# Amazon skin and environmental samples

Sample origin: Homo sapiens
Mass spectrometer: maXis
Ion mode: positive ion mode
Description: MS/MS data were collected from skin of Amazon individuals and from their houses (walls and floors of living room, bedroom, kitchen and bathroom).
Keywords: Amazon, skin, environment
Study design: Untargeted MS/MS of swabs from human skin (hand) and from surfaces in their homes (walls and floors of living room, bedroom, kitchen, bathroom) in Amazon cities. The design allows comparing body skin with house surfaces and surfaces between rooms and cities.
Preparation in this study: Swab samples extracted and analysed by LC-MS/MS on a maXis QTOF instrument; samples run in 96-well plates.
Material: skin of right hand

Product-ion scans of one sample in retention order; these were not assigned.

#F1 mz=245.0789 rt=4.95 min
ProductMz|I(rel)
101.0581|0.09
114.0938|0.21
151.1090|0.11
156.0683|0.11
158.0140|0.10
163.1124|0.10
165.0145|0.11
168.8338|0.12
169.0896|0.11
172.0920|0.32
182.0983|0.08
186.1256|0.10
187.9963|0.13
198.0210|0.12
203.0432|0.11
204.9883|0.10
209.1477|0.09
211.1304|0.12
212.1426|0.16
215.2026|0.15
222.0839|0.19
227.1639|0.13
234.1107|0.15
245.0811|1.00

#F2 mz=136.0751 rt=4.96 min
ProductMz|I(rel)
81.0721|0.25
88.0764|0.14
94.9810|0.34
107.0437|0.43
107.0828|0.23
136.0766|1.00

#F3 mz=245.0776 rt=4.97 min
ProductMz|I(rel)
89.0605|0.15
101.0561|0.18
109.1000|0.15
111.0837|0.21
116.0986|0.25
141.9913|0.17
149.0947|0.19
155.0888|0.10
164.0837|0.18
168.8802|0.14
172.0963|0.22
180.1692|0.25
185.1423|0.19
186.1084|0.36
194.1598|0.17
199.0181|0.15
203.1338|0.18
205.1676|0.30
210.1177|0.19
225.0921|0.22
226.1671|0.12
227.1129|0.20
227.2387|0.14
230.0916|0.18
236.1164|0.22
239.1749|0.19
243.2907|0.17
245.0805|1.00

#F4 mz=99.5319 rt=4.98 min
ProductMz|I(rel)
82.0649|0.86
97.0282|1.00

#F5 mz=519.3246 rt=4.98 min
ProductMz|I(rel)
99.0468|0.14
147.0867|0.15
153.0875|0.16
165.1294|0.13
167.1178|0.18
179.1141|0.15
184.0727|0.26
189.7941|0.13
192.1484|0.17
207.1457|0.14
219.1382|0.13
227.0230|0.15
233.1109|0.14
233.1565|0.21
273.1524|0.14
277.1858|0.18
297.1650|0.15
311.2029|0.14
328.1490|0.14
342.3066|0.35
345.2081|0.13
358.3059|0.14
360.3062|0.32
467.1763|0.16
501.3083|0.16
516.2712|0.25
517.3143|0.55
519.3248|1.00

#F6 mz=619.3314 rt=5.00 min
ProductMz|I(rel)
171.1030|0.67
171.1405|0.38
190.1064|0.40
201.1355|0.46
210.1176|0.35
215.1471|0.35
225.1129|0.45
227.1322|0.71
228.1357|0.44
235.0423|0.37
245.1480|0.35
250.0314|0.40
267.1596|0.41
323.1917|0.38
323.2195|0.35
393.1315|0.40
411.1982|0.41
413.2134|0.45
415.2260|0.66
416.1555|0.36
416.2386|0.82
431.2334|0.72
453.1166|0.37
455.1459|0.38
523.3452|0.37
563.3530|0.39
583.3094|0.39
617.3599|1.00

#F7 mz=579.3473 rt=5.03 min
ProductMz|I(rel)
99.0437|0.26
139.0175|0.27
155.1082|0.23
172.1015|0.26
173.0600|0.21
193.1210|0.23
199.1443|0.36
212.0991|0.30
272.1475|0.24
279.1963|0.22
280.2702|0.22
281.1862|0.27
285.1403|0.23
307.1862|0.22
319.1794|0.21
336.1996|0.21
337.2137|0.27
343.1390|0.26
351.1879|0.22
363.1982|0.30
390.2200|0.21
417.6898|0.22
463.2596|0.30
486.2914|0.22
489.8093|0.23
521.3172|0.51
577.3572|1.00
579.3488|1.00

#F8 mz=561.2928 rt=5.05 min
ProductMz|I(rel)
99.0834|0.61
127.1140|0.58
143.0902|0.48
149.0607|0.54
159.1179|0.82
189.0990|0.55
193.1666|0.49
205.0822|0.52
207.1384|0.49
238.2565|0.54
265.0598|0.63
273.1276|0.54
295.1909|0.52
296.1515|0.51
313.1313|0.51
339.1551|0.69
339.2320|0.63
375.2203|0.93
399.1882|0.49
431.2634|0.52
447.2579|0.57
487.2758|0.58
503.2002|0.50
505.3112|0.72
536.5022|0.51
541.3804|1.00
559.1614|0.57
559.3237|0.99

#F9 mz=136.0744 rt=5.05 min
ProductMz|I(rel)
78.1314|0.05
94.0649|0.40
136.0768|1.00

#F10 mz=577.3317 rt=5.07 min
ProductMz|I(rel)
87.0477|0.31
107.0859|0.42
155.1136|0.25
161.0951|0.27
187.1441|0.42
191.1000|0.38
227.1848|0.25
231.1483|0.32
245.1455|0.28
247.1729|0.31
254.1031|0.35
279.1566|0.33
299.0839|0.26
317.2466|0.25
324.1353|0.26
349.2015|0.31
362.1962|0.26
363.2186|0.62
364.6824|0.29
377.1979|0.28
417.2392|0.33
435.2494|0.28
439.2305|0.27
460.6509|0.25
463.2640|0.31
503.3654|0.26
575.3209|0.94
577.3326|1.00

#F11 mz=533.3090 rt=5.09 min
ProductMz|I(rel)
104.1084|0.28
159.0503|0.17
179.0130|0.15
184.0739|0.44
195.1112|0.15
217.1141|0.15
225.1131|0.15
259.0900|0.19
275.1652|0.16
279.1628|0.16
291.1336|0.17
330.2448|0.16
333.1630|0.16
339.1772|0.18
349.1718|0.16
349.1978|0.17
373.2193|0.29
431.2467|0.15
433.2614|0.23
440.2977|0.19
442.1560|0.15
511.0168|0.15
518.3267|0.20
531.2501|0.16
531.2922|0.30
531.3292|0.28
531.3806|0.25
533.3093|1.00

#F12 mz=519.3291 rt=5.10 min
ProductMz|I(rel)
107.0890|0.12
109.0673|0.12
167.1049|0.12
183.0842|0.12
201.1271|0.11
209.1161|0.12
230.1912|0.15
235.1338|0.15
239.0981|0.11
252.1390|0.11
261.0874|0.15
261.2191|0.11
267.0963|0.12
282.1440|0.12
292.1478|0.12
293.1043|0.12
303.2030|0.19
319.1474|0.16
323.2232|0.11
351.1881|0.12
351.2239|0.13
363.1995|0.16
369.0843|0.11
403.2118|0.15
481.2850|0.12
501.2178|0.11
517.3071|0.36
519.3267|1.00

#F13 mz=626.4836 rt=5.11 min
ProductMz|I(rel)
107.0849|0.08
134.0744|0.09
207.1486|0.07
211.1535|0.06
223.1310|0.09
256.2654|0.10
275.2015|0.07
278.0848|0.07
299.1870|0.07
300.2889|0.14
317.1050|0.07
318.1006|0.06
334.2198|0.07
344.3150|0.09
347.1428|0.07
349.1495|0.07
376.6852|0.07
388.3399|0.18
393.2715|0.07
395.1960|0.08
401.2219|0.06
422.6821|0.07
432.3704|0.09
461.3339|0.07
477.3869|0.06
496.1481|0.07
615.2688|0.08
626.4842|1.00

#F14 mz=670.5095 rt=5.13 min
ProductMz|I(rel)
93.0727|0.08
133.0658|0.06
175.1534|0.09
177.0872|0.10
184.1321|0.06
205.0908|0.06
213.1109|0.06
225.1345|0.07
225.1638|0.07
227.1410|0.06
240.2694|0.07
256.2663|0.07
311.1855|0.08
331.0304|0.07
346.1989|0.07
351.6764|0.06
388.3362|0.19
404.2420|0.06
432.3696|0.13
433.3632|0.07
444.2403|0.08
464.7605|0.09
489.2071|0.06
520.4296|0.06
597.3289|0.09
668.3793|0.11
668.9755|0.06
670.5059|1.00

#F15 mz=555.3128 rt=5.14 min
ProductMz|I(rel)
109.1022|0.16
126.0977|0.16
137.0999|0.15
155.1013|0.14
167.1076|0.24
184.0765|0.16
187.1142|0.19
216.1807|0.15
223.0479|0.15
237.1195|0.17
257.1162|0.14
267.1224|0.14
289.1583|0.16
290.1901|0.14
324.1604|0.16
332.1660|0.17
349.2016|0.17
367.2153|0.18
368.2103|0.17
398.1894|0.16
399.1937|0.14
489.2467|0.17
497.2159|0.14
498.2360|0.17
523.3696|0.18
535.3188|0.17
536.2263|0.17
555.3121|1.00

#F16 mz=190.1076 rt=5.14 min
ProductMz|I(rel)
87.0456|0.41
105.9626|0.17
113.0980|0.24
119.0518|0.25
130.0862|0.38
133.1070|0.36
149.9677|0.33
153.0900|0.29
166.0018|0.38
167.9809|0.34
171.1052|0.44
172.0703|0.41
190.1094|1.00

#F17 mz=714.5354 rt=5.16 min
ProductMz|I(rel)
117.0559|0.07
133.1024|0.07
163.1149|0.08
164.1015|0.07
220.1476|0.08
227.1339|0.09
240.2645|0.11
256.2634|0.11
257.2692|0.07
260.0925|0.07
300.2964|0.07
308.1977|0.07
343.2091|0.07
365.1912|0.08
388.3419|0.07
432.3729|0.10
433.3624|0.09
476.3952|0.07
489.2025|0.07
527.2593|0.07
564.4432|0.08
565.4880|0.07
619.7938|0.08
650.3419|0.10
666.2813|0.08
681.4142|0.08
712.4006|0.08
714.5379|1.00

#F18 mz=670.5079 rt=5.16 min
ProductMz|I(rel)
215.1180|0.11
243.7406|0.12
310.2077|0.11
319.2183|0.12
328.1562|0.11
388.3356|0.26
393.2065|0.10
403.2232|0.12
429.3332|0.11
432.3598|0.19
432.7962|0.12
435.3019|0.11
476.3889|0.20
477.3964|0.16
485.2444|0.13
489.2058|0.18
501.2444|0.13
520.4155|0.14
521.4205|0.13
563.7260|0.11
564.2925|0.12
585.2772|0.12
595.2896|0.11
611.2729|0.13
667.3318|0.17
668.3419|0.13
668.4206|0.15
670.5072|1.00

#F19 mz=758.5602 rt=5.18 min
ProductMz|I(rel)
210.1608|0.10
222.1578|0.10
227.1266|0.10
240.2685|0.12
243.1604|0.10
244.2653|0.10
272.9928|0.10
278.1973|0.10
283.1631|0.09
288.2866|0.12
321.1997|0.10
332.2237|0.10
357.1139|0.13
365.2063|0.09
375.2086|0.10
382.2226|0.13
388.3369|0.13
449.2233|0.18
476.3930|0.10
481.3632|0.13
493.2957|0.12
499.3659|0.12
520.4236|0.09
576.2891|0.12
647.3083|0.10
755.3069|0.35
756.3062|0.35
758.5643|1.00

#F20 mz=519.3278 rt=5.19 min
ProductMz|I(rel)
111.0774|0.24
125.0952|0.35
131.0894|0.23
143.1116|0.27
154.0902|0.22
172.1250|0.22
173.1322|0.20
175.1176|0.22
228.1686|0.24
232.1224|0.21
259.1686|0.21
271.2220|0.21
273.0979|0.22
274.1404|0.21
279.1132|0.21
335.2125|0.23
337.1553|0.22
359.2348|0.32
361.1941|0.29
366.7047|0.20
375.2433|0.24
403.7782|0.21
419.2439|0.21
461.2946|0.35
507.5135|0.24
516.3008|0.20
517.3152|0.73
519.3220|1.00

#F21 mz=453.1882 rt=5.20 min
ProductMz|I(rel)
89.0615|0.09
107.0869|0.13
123.0432|0.09
169.0896|0.09
171.1402|0.09
173.0966|0.10
186.1879|0.09
193.1224|0.08
197.0849|0.09
199.0714|0.09
202.9893|0.09
222.1046|0.10
228.1356|0.09
245.1641|0.09
303.1994|0.09
304.7366|0.19
317.1155|0.10
359.7599|0.09
391.1710|0.10
401.2217|0.08
419.2855|0.09
433.2206|0.13
433.2553|0.09
437.3117|0.09
438.3142|0.08
445.8265|0.24
451.2604|0.34
453.1892|1.00

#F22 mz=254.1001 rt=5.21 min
ProductMz|I(rel)
85.1037|0.26
87.0402|0.34
93.0688|0.30
112.9521|0.25
112.9901|0.23
113.0937|0.24
124.9937|0.21
127.0759|0.21
127.1140|0.21
133.0680|0.94
135.0787|0.28
150.0258|0.37
172.0970|1.00
186.1174|0.24
194.0047|0.25
194.0835|0.33
201.0989|0.26
214.1161|0.27
216.1426|0.23
219.1782|0.23
226.1163|0.28
232.1103|0.25
235.1459|0.32
237.1469|0.58
237.1936|0.24
244.0914|0.26
248.0518|0.25
254.1005|0.76

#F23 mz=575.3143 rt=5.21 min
ProductMz|I(rel)
125.0948|0.53
164.1142|0.33
166.0965|0.38
167.1049|0.33
175.0980|0.39
194.1321|0.34
213.1862|0.34
227.1286|0.35
254.0935|0.31
269.1503|0.53
337.1992|0.32
339.3382|0.31
343.3011|0.31
344.2484|0.31
356.1678|0.31
387.1996|0.32
392.8083|0.37
393.1749|0.31
401.1898|0.46
413.2407|0.34
437.2505|0.38
445.2672|0.37
458.2048|0.35
474.2498|0.40
501.9790|0.42
556.3210|0.37
573.3017|0.70
575.3198|1.00

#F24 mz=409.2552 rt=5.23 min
ProductMz|I(rel)
109.0627|0.17
123.1152|0.11
131.0849|0.10
143.1129|0.09
149.1262|0.10
165.0922|0.10
171.1008|0.10
193.0865|0.10
205.1184|0.10
219.0781|0.10
223.1071|0.10
228.1356|0.09
241.0694|0.10
251.1567|0.09
267.1482|0.09
273.1506|0.11
290.0592|0.10
297.2644|0.12
310.1062|0.13
325.6868|0.14
329.6957|0.11
330.2121|0.09
366.1758|0.11
392.2727|0.15
401.7993|0.11
407.2356|0.15
407.7387|0.09
409.2570|1.00

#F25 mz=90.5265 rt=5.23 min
ProductMz|I(rel)
79.0209|0.78
88.0219|1.00

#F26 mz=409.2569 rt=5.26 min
ProductMz|I(rel)
109.0668|0.21
121.0687|0.30
123.0057|0.29
127.1073|0.22
133.0656|0.24
142.0481|0.27
155.1061|0.26
167.0689|0.26
172.0858|0.21
181.0963|0.27
199.1162|0.24
211.1348|0.26
219.2105|0.25
234.1288|0.28
241.1002|0.24
260.1533|0.21
349.1641|0.22
352.2094|0.25
356.2330|0.25
363.1349|0.26
377.1867|0.22
384.1450|0.24
387.1981|0.32
391.3203|0.25
406.2667|0.23
407.2188|0.31
407.2617|0.37
409.2530|1.00

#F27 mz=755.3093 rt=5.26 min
ProductMz|I(rel)
96.0574|0.29
131.0826|0.31
165.0706|0.30
183.1056|0.29
223.1694|0.32
248.0988|0.28
253.1595|0.44
367.2150|0.32
379.1815|0.30
385.2290|0.29
437.1924|0.39
438.1929|0.40
465.2231|0.29
516.2293|0.31
543.3386|0.31
546.3317|0.31
575.2344|0.36
576.2891|0.31
597.2457|0.37
617.8550|0.33
635.2625|0.40
635.3014|0.30
695.2844|0.70
696.2660|0.38
736.3806|0.29
752.4769|0.34
753.4496|0.42
755.3076|1.00

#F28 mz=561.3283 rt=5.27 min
ProductMz|I(rel)
111.0837|0.36
125.0974|0.24
151.1163|0.18
153.0887|0.25
171.1037|0.32
189.1100|0.22
213.1113|0.25
227.1288|0.28
256.9823|0.17
275.1618|0.20
281.1830|0.21
359.2285|0.23
367.1771|0.17
369.2218|0.22
373.2244|0.38
395.4804|0.18
401.2162|0.21
415.2380|0.23
463.2914|0.20
475.3005|0.29
525.3094|0.21
527.2985|0.17
543.3221|0.34
544.3429|0.20
558.2969|0.18
559.3168|0.82
559.3830|0.46
561.3357|1.00

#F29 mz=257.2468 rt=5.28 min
ProductMz|I(rel)
89.0586|0.23
97.0654|0.23
97.0968|0.28
103.0847|0.25
111.0816|0.30
133.0588|0.22
141.0902|0.17
156.0981|0.20
159.1380|0.35
163.1479|0.23
173.0993|0.33
177.1295|0.29
181.0910|0.27
192.1595|0.27
198.0378|0.19
198.1021|0.33
199.0967|0.17
201.1807|0.27
203.0658|0.23
205.0366|0.26
211.0610|0.36
211.0899|0.27
213.0702|0.17
227.9946|0.29
235.1216|0.32
239.2056|0.18
240.1844|0.20
257.2496|1.00

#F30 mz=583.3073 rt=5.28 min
ProductMz|I(rel)
87.0439|0.27
95.0837|0.22
99.0853|0.22
151.0796|0.30
171.1094|0.26
172.1120|0.23
205.1249|0.22
223.1305|0.23
227.1279|0.22
244.0821|0.24
251.0987|0.22
265.1440|0.24
271.1501|0.23
274.1635|0.22
309.1792|0.31
317.1616|0.27
349.2311|0.24
393.2183|0.28
423.2380|0.34
427.3048|0.23
437.1330|0.23
455.2140|0.24
563.3690|0.25
566.3474|0.22
580.3065|0.29
581.3322|0.65
581.3703|0.31
583.3138|1.00

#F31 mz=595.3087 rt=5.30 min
ProductMz|I(rel)
117.0894|0.16
125.0582|0.15
171.0860|0.17
172.0938|0.17
189.0936|0.14
193.0396|0.15
197.0487|0.14
203.1431|0.14
209.0750|0.25
227.0530|0.14
239.1288|0.17
257.1895|0.23
265.1459|0.17
355.0696|0.15
387.2296|0.14
396.2637|0.17
407.2012|0.24
409.2859|0.17
427.1940|0.15
446.1656|0.17
519.3374|0.14
551.3106|0.16
577.3734|0.18
592.3282|0.18
592.3457|0.18
593.3345|0.51
593.4287|0.14
595.3071|1.00

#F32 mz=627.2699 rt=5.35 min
ProductMz|I(rel)
100.0773|0.40
163.0442|0.39
165.0938|0.43
176.1230|0.49
199.1080|0.61
215.1473|0.44
271.0880|0.41
293.2089|0.42
305.1725|0.40
346.2064|0.43
358.2121|0.46
369.1952|0.63
413.2087|0.43
453.1760|0.58
469.2328|0.40
497.8013|0.43
512.2447|0.44
571.2896|0.40
571.3846|0.44
592.3834|0.43
593.3030|0.44
611.3445|0.48
624.3091|0.41
624.3581|0.55
625.3248|0.79
625.3514|1.00
625.4443|0.41
627.2729|0.75

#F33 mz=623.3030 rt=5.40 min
ProductMz|I(rel)
93.0726|0.11
95.0857|0.10
98.1043|0.10
109.1042|0.11
131.0872|0.10
178.1231|0.11
186.0741|0.10
196.1734|0.10
209.0804|0.12
213.1145|0.10
227.1219|0.26
227.9375|0.10
240.1906|0.11
282.0671|0.11
285.2009|0.13
291.0488|0.11
300.1885|0.09
322.2446|0.10
346.2839|0.10
371.1074|0.10
399.1676|0.13
437.2074|0.15
449.2741|0.13
498.2669|0.10
620.3049|0.12
621.3365|0.18
621.4099|0.14
623.3008|1.00

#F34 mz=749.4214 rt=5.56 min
ProductMz|I(rel)
131.0894|0.05
149.0947|0.04
171.1104|0.05
185.0801|0.05
190.1173|0.05
203.1281|0.05
207.1428|0.05
217.1492|0.05
240.1412|0.05
249.1552|0.05
257.1873|0.04
288.2068|0.05
295.1499|0.05
299.0941|0.06
303.1163|0.06
335.2144|0.12
355.2230|0.05
361.1993|0.05
437.1926|1.00
438.1924|0.27
439.2000|0.06
444.2987|0.05
475.2634|0.05
516.3198|0.05
541.2277|0.05
553.3287|0.07
746.3568|0.06
747.4099|0.07

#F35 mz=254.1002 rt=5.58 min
ProductMz|I(rel)
87.0466|0.31
109.0979|0.10
133.9684|0.15
151.1113|0.12
170.9455|0.10
172.0972|1.00
173.1020|0.13
175.0743|0.21
177.0633|0.14
177.1294|0.11
183.0303|0.11
183.1137|0.15
191.1438|0.14
194.0739|0.11
194.0933|0.10
195.0861|0.16
195.1388|0.12
196.0898|0.14
209.1131|0.17
209.1533|0.11
210.1983|0.10
213.0556|0.11
214.1131|0.10
214.1335|0.10
219.1222|0.17
237.1132|0.10
239.0979|0.13
254.1021|0.76

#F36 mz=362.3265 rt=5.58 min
ProductMz|I(rel)
104.0712|0.22
110.0719|0.24
121.1028|0.22
123.0432|0.21
137.1323|0.22
139.0784|0.24
151.0844|0.25
155.0714|0.23
184.0726|0.24
186.1119|0.25
191.0284|0.21
194.0379|0.23
210.1060|0.24
226.1282|0.26
234.0781|0.24
237.1683|0.24
243.1759|0.25
261.1547|0.26
271.2056|0.22
279.2228|0.25
280.2436|0.26
301.2087|0.22
317.2110|0.26
325.2957|0.25
326.3076|0.36
337.0495|0.26
344.1672|0.23
362.3271|1.00

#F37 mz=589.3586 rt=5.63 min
ProductMz|I(rel)
99.0457|0.33
125.0958|0.33
143.1092|0.32
178.0911|0.33
199.1366|0.33
218.1433|0.37
225.1069|0.34
227.1348|0.33
229.1365|0.44
294.2078|0.33
347.1794|0.34
363.2598|0.36
383.2503|0.40
384.2384|0.39
401.2563|1.00
411.2464|0.37
469.2063|0.32
475.2284|0.35
504.2439|0.34
531.2561|0.32
553.3356|0.42
554.3530|0.38
562.3293|0.34
571.2684|0.35
571.3467|0.52
572.3964|0.39
587.3755|0.37
589.3561|0.47

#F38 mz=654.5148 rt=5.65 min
ProductMz|I(rel)
129.0579|0.08
163.1149|0.08
163.1479|0.09
171.0996|0.18
207.0999|0.23
225.1077|0.08
227.1300|0.36
229.2480|0.09
255.0800|0.08
285.2915|0.13
321.2354|0.09
397.2223|0.19
415.2347|0.12
416.3680|0.08
442.3440|0.08
451.2243|0.09
461.4062|0.10
469.2406|0.24
474.7954|0.09
496.3117|0.09
497.2816|0.10
503.8286|0.16
504.4182|0.15
621.3253|0.15
637.3873|0.12
639.3382|0.17
652.3412|0.11
654.5138|1.00

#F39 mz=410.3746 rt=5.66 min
ProductMz|I(rel)
109.1042|0.12
117.0774|0.11
142.1240|0.15
147.1012|0.14
157.1255|0.13
161.1354|0.16
165.0656|0.11
181.1552|0.12
185.1268|0.11
189.1783|0.15
191.1439|0.14
221.1545|0.11
221.2255|0.12
223.1338|0.11
231.0606|0.11
233.0897|0.10
283.0691|0.12
295.1499|0.10
295.1977|0.11
302.0858|0.12
330.2049|0.12
338.3368|0.18
348.3177|0.11
376.3210|0.20
377.3206|0.10
393.3501|0.22
395.3539|0.11
410.3768|1.00

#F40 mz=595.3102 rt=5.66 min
ProductMz|I(rel)
109.0689|0.13
141.0029|0.13
173.1097|0.11
175.1059|0.12
187.1141|0.13
222.1490|0.12
223.0774|0.12
223.1368|0.13
233.0684|0.11
265.1892|0.11
284.2850|0.17
305.1862|0.13
328.1922|0.12
381.1857|0.15
382.7009|0.11
407.2087|0.15
437.2144|0.14
459.7995|0.27
460.3092|0.14
501.3112|0.17
519.3100|0.12
559.3636|0.15
563.3454|0.15
578.3576|0.13
592.3530|0.16
593.3235|0.17
593.3822|0.24
595.3063|1.00

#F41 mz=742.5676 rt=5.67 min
ProductMz|I(rel)
118.0474|0.08
133.1047|0.09
169.1258|0.08
206.1056|0.08
235.1491|0.08
266.2940|0.13
292.2133|0.08
297.1788|0.09
338.9576|0.08
359.2022|0.08
392.2453|0.08
416.3705|0.11
429.2657|0.08
460.4007|0.12
461.3998|0.12
504.4230|0.11
505.4162|0.11
548.4387|0.12
559.3497|0.08
592.5089|0.08
593.4827|0.08
689.0150|0.08
706.4223|0.08
708.4634|0.08
739.4229|0.13
740.3834|0.09
740.4455|0.08
742.5667|1.00

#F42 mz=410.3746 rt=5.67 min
ProductMz|I(rel)
81.0721|0.42
87.0848|0.27
99.0478|0.30
107.0905|0.32
109.1001|0.34
135.1145|0.30
157.1456|0.30
159.1230|0.34
195.1445|0.35
196.1495|0.33
197.1212|0.27
199.1472|0.29
211.1477|0.29
247.1729|0.26
280.2704|0.27
289.2034|0.27
290.1609|0.30
312.1296|0.27
324.6652|0.27
338.3440|0.29
348.3307|0.27
349.2498|0.28
352.2096|0.30
367.3691|0.33
373.1476|0.30
378.3245|0.27
408.2489|0.31
410.3752|1.00

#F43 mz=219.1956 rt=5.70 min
ProductMz|I(rel)
86.0858|0.49
89.0642|0.58
107.0725|0.85
107.1178|0.12
113.9664|0.40
114.0003|0.63
123.1160|0.51
140.0037|0.53
145.1211|1.00
146.1239|0.10
158.0889|0.47
160.0873|0.52
161.0875|0.58
163.0463|0.50
163.1238|0.50
169.1025|0.40
172.1159|0.58
172.9502|0.37
173.1018|0.55
176.0991|0.77
177.1638|0.35
178.1124|0.42
184.1050|0.52
191.0147|0.58
191.0834|0.56
201.1087|0.44
211.1707|0.42
217.0730|0.54

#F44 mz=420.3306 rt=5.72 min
ProductMz|I(rel)
97.1026|0.23
120.0637|0.43
121.1016|0.24
125.0967|0.24
127.0737|0.23
139.1465|0.23
162.0815|0.25
172.0985|0.26
198.0937|0.29
207.1428|0.25
217.1521|0.29
225.1547|0.25
237.1255|0.29
274.1470|0.22
275.1156|0.23
277.1440|0.23
283.2201|0.25
292.1724|0.31
321.1285|0.22
343.2606|0.25
355.2980|0.23
373.1375|0.32
380.2082|0.23
391.1450|0.36
393.1985|0.27
397.1307|0.25
401.2782|0.26
420.3303|1.00

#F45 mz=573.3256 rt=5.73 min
ProductMz|I(rel)
143.1021|0.45
147.1181|0.63
195.0945|0.44
227.1280|0.71
231.1512|0.44
235.1445|0.43
245.1143|0.45
245.1485|0.45
249.1615|0.44
267.1566|0.66
322.2267|0.44
325.2815|0.43
331.1904|0.56
377.1945|0.55
379.2978|0.43
385.2233|0.66
401.2206|0.60
401.6957|0.46
445.7120|0.50
476.1956|0.43
489.8094|0.45
503.2760|0.46
515.2470|0.44
537.3107|0.60
537.4005|0.56
553.3194|0.43
571.2939|0.63
571.3265|1.00

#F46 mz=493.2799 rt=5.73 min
ProductMz|I(rel)
95.0857|0.36
137.1347|0.38
145.0996|0.36
170.0578|0.36
171.1457|0.62
172.0966|0.35
182.0688|0.35
184.0916|0.43
197.1100|0.37
219.1471|0.51
236.1775|0.35
239.1380|0.37
247.1481|0.69
251.1320|0.37
281.0696|0.38
281.1349|0.38
371.2154|0.35
385.1823|0.35
385.6897|0.35
394.2112|0.42
395.2221|0.41
439.3137|0.45
439.8013|0.37
457.3584|0.42
475.3847|0.39
491.2661|0.37
491.2973|0.50
493.2744|1.00

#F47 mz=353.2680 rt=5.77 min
ProductMz|I(rel)
95.0881|0.28
99.0834|0.27
107.0891|0.78
113.1001|0.26
119.0882|0.42
121.1039|0.29
123.1187|0.50
124.1195|0.41
137.1345|0.29
149.1325|0.33
151.1114|0.29
158.9951|0.32
159.1205|0.29
163.1493|0.27
174.1392|0.33
177.1136|0.26
187.1359|0.28
223.1755|0.32
243.2094|0.55
261.2205|1.00
262.2259|0.57
265.2100|0.44
279.2031|0.28
293.2030|0.28
311.2732|0.27
337.2650|0.31
351.2151|0.71
353.2702|0.71

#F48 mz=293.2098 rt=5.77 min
ProductMz|I(rel)
95.0857|0.17
98.9746|0.16
99.0438|0.13
111.0795|0.21
137.1022|0.21
141.1304|0.18
151.1114|0.15
153.1244|0.14
155.1408|0.15
157.1032|0.14
161.0875|0.14
167.1384|0.24
181.0777|0.15
183.1353|0.15
184.1078|0.22
207.1057|0.16
229.2150|0.13
232.1528|0.12
244.1256|0.23
245.1548|0.19
247.1666|0.17
252.1642|0.13
259.2180|0.16
275.1322|0.16
275.2018|0.34
277.1308|0.13
277.2163|0.27
293.2079|1.00

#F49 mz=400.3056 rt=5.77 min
ProductMz|I(rel)
109.1001|0.23
119.0929|0.27
121.1060|0.26
126.9953|0.27
140.0720|0.25
142.0719|0.24
144.0646|0.21
144.1385|0.28
151.0767|0.21
159.1129|0.21
170.1356|0.24
183.1219|0.21
207.0571|0.26
209.0959|0.26
211.1708|0.32
245.2296|0.22
295.2388|0.24
299.1526|0.26
304.2493|0.21
336.1743|0.37
337.2037|0.25
374.2314|0.23
375.2319|0.23
378.1953|0.29
382.2892|0.56
389.7530|0.37
398.2527|0.27
400.3018|1.00

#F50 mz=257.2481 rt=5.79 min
ProductMz|I(rel)
97.0674|0.83
101.0601|0.84
103.0826|0.61
119.0517|0.69
123.1195|0.76
125.0959|0.48
139.1160|0.81
140.0814|0.55
145.1211|0.49
149.1287|0.57
151.0820|0.87
183.1191|0.45
211.1043|0.80
211.1679|0.76
215.2025|0.41
216.1105|1.00
219.0723|0.69
219.1282|0.91
227.1189|0.49
229.0787|0.53
234.0559|0.48
240.2799|0.48
242.1386|0.45
244.1318|0.37

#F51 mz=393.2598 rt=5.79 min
ProductMz|I(rel)
99.0477|0.09
139.1136|0.07
145.0469|0.08
151.0747|0.08
160.1251|0.10
163.1124|0.09
171.1249|0.09
173.1359|0.07
188.0780|0.09
205.0452|0.07
227.0589|0.08
228.1537|0.08
229.1607|0.07
231.1785|0.07
246.1519|0.08
256.2084|0.08
271.1697|0.08
285.1606|0.07
287.0739|0.07
328.6606|0.12
351.1284|0.08
357.7153|0.09
359.2624|0.07
364.1776|0.08
373.1360|0.10
391.2190|0.07
391.3227|0.07
393.2627|1.00
